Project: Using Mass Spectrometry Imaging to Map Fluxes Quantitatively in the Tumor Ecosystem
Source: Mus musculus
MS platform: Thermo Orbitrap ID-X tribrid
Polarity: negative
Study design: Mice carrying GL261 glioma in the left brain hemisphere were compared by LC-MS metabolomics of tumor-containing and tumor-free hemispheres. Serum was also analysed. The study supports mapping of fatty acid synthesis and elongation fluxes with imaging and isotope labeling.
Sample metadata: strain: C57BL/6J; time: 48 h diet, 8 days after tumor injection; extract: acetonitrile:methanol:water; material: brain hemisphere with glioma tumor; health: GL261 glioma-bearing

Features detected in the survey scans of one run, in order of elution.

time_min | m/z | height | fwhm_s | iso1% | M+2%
11.31 | 105.936 | 6.9e3 | 16 | - | -
11.31 | 172.958 | 3.6e3 | 39 | - | -
11.31 | 116.035 | 2.4e3 | 55 | - | -
11.31 | 82.030 | 2.1e3 | 43 | - | -
11.31 | 471.853 | 1.4e3 | 23 | - | -
11.34 | 194.906 | 2.1e4 | 14 | - | -
11.34 | 173.104 | 8.8e3 | 8 | - | -
11.34 | 99.926 | 8.3e3 | 12 | - | -
11.34 | 176.961 | 8.2e3 | 27 | - | -
11.34 | 96.977 | 5.6e3 | 23 | - | -
11.34 | 107.934 | 3.4e3 | 10 | - | -
11.34 | 272.883 | 3.2e3 | 8 | - | -
11.34 | 154.947 | 3.2e3 | 29 | - | -
11.34 | 195.906 | 3.1e3 | 18 | - | -
11.34 | 116.927 | 3.0e3 | 16 | - | -
11.34 | 117.929 | 2.9e3 | 21 | - | -
11.34 | 179.056 | 2.3e3 | 12 | - | -
11.34 | 111.020 | 2.1e3 | 55 | - | -
11.37 | 83.025 | 6.1e3 | 27 | - | -
11.37 | 93.001 | 5.4e3 | 18 | - | -
11.37 | 131.082 | 4.2e3 | 6 | - | -
11.37 | 760.901 | 3.0e3 | 80 | - | -
11.37 | 93.009 | 2.7e3 | 78 | - | -
11.40 | 234.920 | 8.3e3 | 51 | - | -
11.40 | 158.950 | 5.3e3 | 16 | - | -
11.40 | 96.009 | 2.0e3 | 45 | - | -
11.44 | 131.083 | 6.5e3 | 12 | - | -
11.44 | 166.054 | 6.0e3 | 8 | - | -
11.44 | 99.020 | 3.9e3 | 41 | - | -
11.44 | 200.953 | 2.7e3 | 8 | - | -
11.44 | 113.036 | 1.7e3 | 125 | - | -
11.44 | 114.056 | 1.5e3 | 29 | - | -
11.47 | 173.104 | 2.0e4 | 14 | 7 | -
11.47 | 93.019 | 6.2e3 | 12 | - | -
11.47 | 87.009 | 6.0e3 | 8 | - | -
11.47 | 90.971 | 5.3e3 | 10 | - | -
11.47 | 102.056 | 3.5e3 | 119 | - | -
11.47 | 97.041 | 2.5e3 | 61 | - | -
11.47 | 371.050 | 1.8e3 | 16 | - | -
11.50 | 274.916 | 3.9e3 | 135 | - | -
11.50 | 75.009 | 3.5e3 | 37 | - | -
11.50 | 107.934 | 3.2e3 | 14 | - | -
11.50 | 80.965 | 3.1e3 | 115 | - | -
11.50 | 87.003 | 3.0e3 | 41 | - | -
11.50 | 525.033 | 2.5e3 | 16 | - | -
11.50 | 192.023 | 2.0e3 | 39 | - | -
11.50 | 94.001 | 1.8e3 | 59 | - | -
11.53 | 105.936 | 6.9e3 | 16 | - | -
11.53 | 83.025 | 5.9e3 | 20 | - | -
11.53 | 91.040 | 4.1e3 | 45 | - | -
11.53 | 584.937 | 2.3e3 | 61 | - | -
11.53 | 235.954 | 1.9e3 | 35 | - | -
11.53 | 171.103 | 1.6e3 | 43 | - | -
11.53 | 547.015 | 1.5e3 | 12 | - | -
11.53 | 93.035 | 1.5e3 | 20 | - | -
11.57 | 572.812 | 7.8e3 | 135 | - | -
11.57 | 116.035 | 2.1e3 | 25 | - | -
11.57 | 571.830 | 2.0e3 | 31 | - | -
11.60 | 112.052 | 1.6e4 | 120 | - | -
11.60 | 138.935 | 5.4e3 | 59 | - | -
11.60 | 98.025 | 5.1e3 | 27 | - | -
11.60 | 121.041 | 3.4e3 | 78 | - | -
11.60 | 88.988 | 2.9e3 | 12 | - | -
11.60 | 77.970 | 2.2e3 | 29 | - | -
11.60 | 91.030 | 1.5e3 | 74 | - | -
11.60 | 537.875 | 1.5e3 | 14 | - | -
11.63 | 125.900 | 3.4e3 | 59 | - | -
11.63 | 114.020 | 1.7e3 | 66 | - | -
11.63 | 187.098 | 1.5e3 | 92 | - | -
11.66 | 350.914 | 1.0e4 | 33 | - | -
11.66 | 234.920 | 6.9e3 | 55 | - | -
11.66 | 121.029 | 3.4e3 | 55 | - | -
11.70 | 194.906 | 1.5e4 | 12 | - | -
11.70 | 133.014 | 9.0e3 | 39 | - | -
11.70 | 172.958 | 3.6e3 | 23 | - | -
11.70 | 102.020 | 1.8e3 | 20 | - | -
11.70 | 494.843 | 1.8e3 | 10 | - | -
11.73 | 88.988 | 3.0e3 | 35 | - | -
11.76 | 105.936 | 7.9e3 | 18 | - | -
11.76 | 100.986 | 7.5e3 | 21 | - | -
11.76 | 200.953 | 2.8e3 | 61 | - | -
11.76 | 117.019 | 2.7e3 | 37 | - | -
11.76 | 93.009 | 2.3e3 | 18 | - | -
11.76 | 143.108 | 1.9e3 | 121 | - | -
11.76 | 564.841 | 1.8e3 | 145 | - | -
11.76 | 100.040 | 1.6e3 | 92 | - | -
11.76 | 189.077 | 1.5e3 | 61 | - | -
11.79 | 89.024 | 1.2e4 | 6 | - | -
11.79 | 95.980 | 8.9e3 | 62 | - | -
11.79 | 212.913 | 4.7e3 | 236 | - | -
11.79 | 608.883 | 4.2e3 | 82 | - | -
11.79 | 115.040 | 2.8e3 | 39 | - | -
11.79 | 746.811 | 2.7e3 | 47 | - | -
11.79 | 388.868 | 2.6e3 | 158 | - | -
11.79 | 82.030 | 2.0e3 | 95 | - | -
11.79 | 96.985 | 1.5e3 | 104 | - | -
11.83 | 92.022 | 8.6e3 | 82 | - | -
11.83 | 88.040 | 7.8e3 | 20 | - | -
11.83 | 157.123 | 6.0e3 | 61 | - | -
11.83 | 746.816 | 2.6e3 | 23 | - | -
